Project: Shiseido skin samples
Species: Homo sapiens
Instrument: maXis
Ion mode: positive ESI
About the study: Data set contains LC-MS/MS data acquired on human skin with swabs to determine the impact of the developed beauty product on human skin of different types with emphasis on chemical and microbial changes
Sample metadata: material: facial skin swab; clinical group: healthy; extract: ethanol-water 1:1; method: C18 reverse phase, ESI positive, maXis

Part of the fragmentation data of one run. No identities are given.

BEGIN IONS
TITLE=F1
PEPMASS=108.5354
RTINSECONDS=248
88.5092 30
89.5057 21
90.5242 54
93.1825 6
94.4224 5
98.0173 35
98.5108 83
99.5323 100
102.7971 21
106.5326 31
END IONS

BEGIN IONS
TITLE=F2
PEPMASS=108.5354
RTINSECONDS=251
88.0221 100
97.0267 27
END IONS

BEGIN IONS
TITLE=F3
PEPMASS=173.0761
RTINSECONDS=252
93.0694 13
148.0476 7
156.9649 9
167.9513 11
173.0800 100
END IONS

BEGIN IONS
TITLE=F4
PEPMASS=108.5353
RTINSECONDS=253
79.0192 33
80.1775 7
87.8585 39
89.5067 22
90.5243 41
90.9550 35
97.5121 5
98.5113 100
99.5293 77
END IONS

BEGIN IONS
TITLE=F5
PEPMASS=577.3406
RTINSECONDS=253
103.0753 86
133.0848 100
147.0957 82
155.0931 42
177.1127 59
377.8852 45
519.2812 44
549.2635 53
550.4340 54
567.3029 41
END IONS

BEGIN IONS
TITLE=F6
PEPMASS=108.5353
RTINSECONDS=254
87.0050 26
89.5039 30
90.5256 63
97.5119 28
98.0142 24
98.5116 100
99.5280 21
100.0363 31
106.5408 25
END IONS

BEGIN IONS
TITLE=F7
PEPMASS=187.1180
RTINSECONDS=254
134.9549 7
166.9863 7
169.1224 4
187.1184 100
END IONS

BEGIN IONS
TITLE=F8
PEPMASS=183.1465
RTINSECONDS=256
96.0798 27
111.1158 61
131.0008 21
137.1542 20
138.1306 28
148.9824 21
159.9002 27
159.9613 39
172.9669 31
183.1471 100
END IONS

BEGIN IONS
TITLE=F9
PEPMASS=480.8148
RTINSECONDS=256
133.0855 100
146.0925 23
177.1089 34
196.0821 22
299.1921 18
358.8740 22
446.8472 22
460.2919 20
460.3289 21
464.8734 18
END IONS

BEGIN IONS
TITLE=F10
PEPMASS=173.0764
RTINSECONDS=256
130.0408 8
130.0600 13
153.9717 10
156.9557 15
167.9498 16
168.9818 2
173.0763 100
END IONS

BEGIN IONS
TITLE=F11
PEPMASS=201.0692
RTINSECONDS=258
97.0648 13
124.9521 8
128.0698 18
140.9550 11
176.9785 18
182.9762 10
184.9758 10
201.0702 100
END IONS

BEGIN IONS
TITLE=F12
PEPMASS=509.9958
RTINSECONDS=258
89.0625 100
124.0825 31
133.0866 63
155.0989 33
358.6942 34
411.8116 35
498.4821 52
507.2870 49
507.4985 97
507.7950 38
END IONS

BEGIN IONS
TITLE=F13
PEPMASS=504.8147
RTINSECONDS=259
103.0743 73
117.0898 65
177.1083 100
203.0575 52
223.1523 41
275.1624 44
304.8638 43
320.9149 44
386.9765 42
485.9408 42
END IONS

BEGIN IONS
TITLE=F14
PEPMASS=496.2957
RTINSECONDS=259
103.0749 100
147.0968 57
177.1067 50
178.1158 48
232.9421 46
426.9846 38
438.4560 48
451.4972 38
453.8086 37
481.2617 35
END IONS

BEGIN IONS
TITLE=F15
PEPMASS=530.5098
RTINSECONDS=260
89.0599 91
111.0709 47
133.0832 58
162.9169 43
175.0953 43
177.1099 100
262.9204 39
395.9887 46
505.5141 50
507.4957 96
END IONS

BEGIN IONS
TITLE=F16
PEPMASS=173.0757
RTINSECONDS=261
84.9585 11
132.1025 12
155.9656 5
156.9672 17
173.0766 100
END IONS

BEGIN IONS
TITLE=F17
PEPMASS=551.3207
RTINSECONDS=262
89.0605 47
103.0759 17
117.0933 26
124.0805 18
133.0867 28
177.1115 29
417.9725 19
433.4530 16
529.3265 18
551.3214 100
END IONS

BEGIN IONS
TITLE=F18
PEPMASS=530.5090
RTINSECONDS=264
87.0420 16
89.0594 100
102.0669 34
133.0840 75
146.0940 18
177.1124 30
189.0439 30
221.1349 24
240.1096 18
283.1756 31
END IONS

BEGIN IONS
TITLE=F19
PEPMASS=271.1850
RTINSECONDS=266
157.0841 10
192.0243 5
216.9429 7
227.1053 11
234.9494 11
242.9259 10
249.0011 5
250.1567 8
252.9590 10
271.1873 100
END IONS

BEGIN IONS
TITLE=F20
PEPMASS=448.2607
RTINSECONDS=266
87.0437 33
103.0758 38
125.0599 22
166.0892 22
177.1120 41
231.1335 23
426.9319 20
445.7649 21
446.2629 20
448.2643 100
END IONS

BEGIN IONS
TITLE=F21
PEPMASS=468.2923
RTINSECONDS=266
89.0618 27
103.0760 100
117.0898 31
147.1006 83
177.1110 37
231.1262 25
236.1536 21
275.1499 21
285.1691 23
300.9250 26
END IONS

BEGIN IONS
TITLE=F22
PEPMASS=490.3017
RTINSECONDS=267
89.0612 44
103.0747 100
117.0903 33
133.0846 82
147.1038 29
177.1145 75
188.0988 22
191.1209 32
258.1304 25
267.1782 24
END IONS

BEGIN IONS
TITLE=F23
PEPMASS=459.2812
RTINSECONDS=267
103.0775 100
133.0831 63
147.1035 31
177.1131 31
199.1248 31
219.1248 31
258.1180 40
387.8499 32
400.6542 33
457.2350 35
END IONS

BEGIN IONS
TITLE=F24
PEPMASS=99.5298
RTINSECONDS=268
88.0221 59
97.0266 100
END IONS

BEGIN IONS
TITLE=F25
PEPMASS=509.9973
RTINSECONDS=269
89.0598 84
103.0739 55
117.0888 37
133.0824 22
147.1026 62
177.1121 75
233.0727 30
343.1780 29
498.5085 24
507.5024 100
END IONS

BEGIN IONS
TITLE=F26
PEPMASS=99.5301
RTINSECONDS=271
80.5503 11
88.0223 33
88.5264 31
90.5254 27
97.0285 32
99.5320 100
END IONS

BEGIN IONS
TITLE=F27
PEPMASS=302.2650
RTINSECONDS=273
130.0471 8
148.0585 26
226.2132 24
236.2344 32
264.2288 11
266.2455 100
267.2469 11
284.1824 6
284.2240 11
284.2582 29
END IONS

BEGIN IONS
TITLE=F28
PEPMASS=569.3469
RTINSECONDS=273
89.0554 63
103.0755 100
117.0916 42
133.0825 49
147.1021 39
177.1131 87
302.2680 38
457.4790 41
462.3306 40
566.6517 49
END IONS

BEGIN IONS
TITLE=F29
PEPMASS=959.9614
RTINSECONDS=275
381.0056 8
388.1642 10
413.1391 11
477.1402 9
566.9716 8
735.1323 9
769.3795 9
843.6103 14
957.8267 9
959.9622 100
END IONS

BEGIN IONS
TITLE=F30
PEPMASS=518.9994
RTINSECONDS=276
89.0574 67
103.0762 49
133.0840 81
283.1653 35
357.9567 33
418.2569 35
432.9914 34
507.5046 100
507.9889 36
516.4963 49
END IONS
